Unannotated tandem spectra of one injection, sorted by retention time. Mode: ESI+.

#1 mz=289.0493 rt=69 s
**WEAK** 235.0757 289.0492 84.9599 233.0597 207.0208 220.0284
**MEDIUM** 192.0332 215.0493 243.0439 174.0228 217.0654
**STRONG** 279.0651
**VERY STRONG** 261.0548

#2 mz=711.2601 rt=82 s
**WEAK** 181.0604 140.0112 141.1597 473.9363 268.1280 225.0881 238.1203
**MEDIUM** 250.1186 229.1191 183.0769 613.2838 165.0666 577.2553 278.1132 326.1726 625.0986 417.1526 183.1141
**STRONG** 344.1824 321.1559 139.0867 199.1079 478.1948 595.2731 349.1515
**VERY STRONG** 296.1239 413.2035 167.0816 227.1026

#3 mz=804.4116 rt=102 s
**WEAK** 138.0524 281.0756 235.0688 253.1530
**MEDIUM** 378.1279 350.2051 237.1212 263.0645
**VERY STRONG** 477.1960

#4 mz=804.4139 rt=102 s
**WEAK** 138.0524 281.0731 235.0680 253.1524
**MEDIUM** 378.1278 237.1212 350.2054 263.0640
**VERY STRONG** 477.1961

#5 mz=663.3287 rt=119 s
**WEAK** 86.0966 156.0114 124.0871 339.2398 268.1655
**MEDIUM** 279.0910 272.1605 155.0816 204.0440 127.0867 169.1337
**STRONG** 385.2448
**VERY STRONG** 215.1394

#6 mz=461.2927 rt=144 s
**WEAK** 348.1981 319.2130 205.1007 211.1444 330.1926 83.0606 93.0448 234.1246 101.0710 392.2303 166.0616
**MEDIUM** 157.0976 138.0662 206.1289 183.1492 86.0966 433.2929
**STRONG** 229.1550 178.1340
**VERY STRONG** 110.0714 251.1506 223.1557

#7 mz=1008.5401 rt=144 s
**WEAK** 373.1839
**MEDIUM** 306.1059
**STRONG** 419.1909 513.2687
**VERY STRONG** 518.2589

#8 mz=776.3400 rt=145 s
**WEAK** 502.2409 631.2928 86.0967 546.2581 420.1925 547.2504 501.2395 574.2491 676.3038 159.0769 754.7897 366.1671 312.1557 760.6729 517.3198 377.1463 529.2369 156.0755 167.8380 283.9995 87.9693
**MEDIUM** 197.1282 548.2480 88.0395
**STRONG** 340.1506 136.0756 677.2940 383.1935 225.1242
**VERY STRONG** 203.1027 776.3503 411.1880

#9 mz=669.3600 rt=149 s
**WEAK** 336.1704 337.1732 86.0964 569.2443 424.2299 185.1116 327.1734 182.0244 168.0842 253.0792 183.1489 395.7706 464.2778 384.1722
**MEDIUM** 439.2009 167.0813 539.2707 570.2409 440.2508 552.2324 184.1078 338.1688 201.1239 195.0759
**STRONG** 651.3033 441.2544 213.1062 440.1981
**VERY STRONG** 229.1550 441.1976 540.2672 212.1031 230.1584

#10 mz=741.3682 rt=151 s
**WEAK** 734.0690 110.0714 85.9650
**MEDIUM** 245.1309 181.0974 337.2253 415.2198 129.1022 402.2382 229.1544 127.0863 512.2906 482.2501 365.2182 484.2879 264.1328 211.1437 352.1337 696.2851 171.1126 586.6997 209.8272 467.2639
**STRONG** 133.0608 425.2223 453.2158 230.1141 155.0814 209.0927 302.1522 183.1494
**VERY STRONG** 340.1326 217.1366 86.0967 510.2382 104.0529

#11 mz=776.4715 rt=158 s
**WEAK** 308.1985 280.1654 138.0669 389.6959 639.4091 421.2814 136.0761 324.2274 447.0140 130.9461
**MEDIUM** 461.2888 86.0967 219.1349 298.1759 206.1290
**STRONG** 776.4664 526.3231 178.1337
**VERY STRONG** 183.1495 110.0714 211.1448 223.1558 316.1871 251.1508

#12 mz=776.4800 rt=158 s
**WEAK** 334.9127 266.7516 229.1562
**MEDIUM** 86.0968 298.1759 461.2902 138.0667 247.0741 308.1998 319.2165
**STRONG** 526.3253 178.1343
**VERY STRONG** 110.0715 183.1494 211.1441 223.1561 316.1869 251.1503

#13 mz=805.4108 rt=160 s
**WEAK** 104.0530 115.0867 198.1244 118.0861 101.0710 245.1128 84.0447 98.0603 183.1490 315.1663 580.3159 313.1512 333.1754 120.0811 305.1609 86.0964 195.1131 509.2727 428.2128 410.1995 167.1182 772.6266 199.0716 252.1374 216.0995 481.2499
**MEDIUM** 677.3677 251.1210 534.3075 430.2300 760.4043 126.0551 323.1723 279.1163
**STRONG** 226.1191
**VERY STRONG** 527.2830

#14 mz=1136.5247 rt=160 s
**MEDIUM** 369.2148 127.0864 86.0965 201.1239 229.1164 266.1490 338.0749 436.3363
**STRONG** 155.0815 397.2089
**VERY STRONG** 284.1237

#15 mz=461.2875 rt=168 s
**WEAK** 211.1438 319.2128 330.1915 348.2040 83.0605 166.0616 93.0448 392.2289
**MEDIUM** 461.2881 138.0665 206.1295 86.0967 433.2932 183.1495
**STRONG** 178.1341
**VERY STRONG** 110.0714 251.1504 223.1557

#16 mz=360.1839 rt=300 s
**WEAK** 200.0525 101.8754 148.1199 289.9200 79.9449
**MEDIUM** 105.0337 106.0370
**VERY STRONG** 149.0600 150.0632

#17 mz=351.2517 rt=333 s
**WEAK** 90.0634 251.7246 82.8953 334.3023
**MEDIUM** 152.1000 133.0862
**STRONG** 151.0967 89.0599
**VERY STRONG** 351.2513

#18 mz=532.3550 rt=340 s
**WEAK** 195.0654 167.0703 411.6606 341.8965 359.8513 139.0763
**STRONG** 431.2350 532.3555 487.2981 213.0764 263.0470
**VERY STRONG** 375.1725 319.1097

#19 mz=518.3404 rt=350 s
**WEAK** 311.2177 491.0633 456.1720 170.1139
**MEDIUM** 263.0472 518.3408
**STRONG** 431.2350 319.1098 487.2961
**VERY STRONG** 375.1724

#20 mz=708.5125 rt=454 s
**WEAK** 292.1205
**MEDIUM** 327.0779
**STRONG** 383.1404
**VERY STRONG** 495.2661 607.3911 551.3287 439.2037 663.4541

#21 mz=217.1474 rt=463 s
**WEAK** 175.1227 159.0922 176.0806 189.1143 134.0713 177.1264 151.9405 133.9300 107.0605 148.9936 192.8374 175.9588 94.0654 175.0853 174.1026 135.0575 199.0983
**MEDIUM** 176.1182 175.0981 135.0666 90.9767 135.0919 200.0820 200.1189 148.0873 176.0934 149.0822
**STRONG** 80.9480
**VERY STRONG** 217.1456

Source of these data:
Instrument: Q Exactive
Preparation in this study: Agar sections from petri dish cultures on LB; UHPLC C18 Kinetex column, water/acetonitrile with 0.1% formic acid gradient; Q Exactive positive mode data-dependent MS/MS.
Medium: LB agar
Run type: medium control
Dataset: Pseud Bac timecourse 2
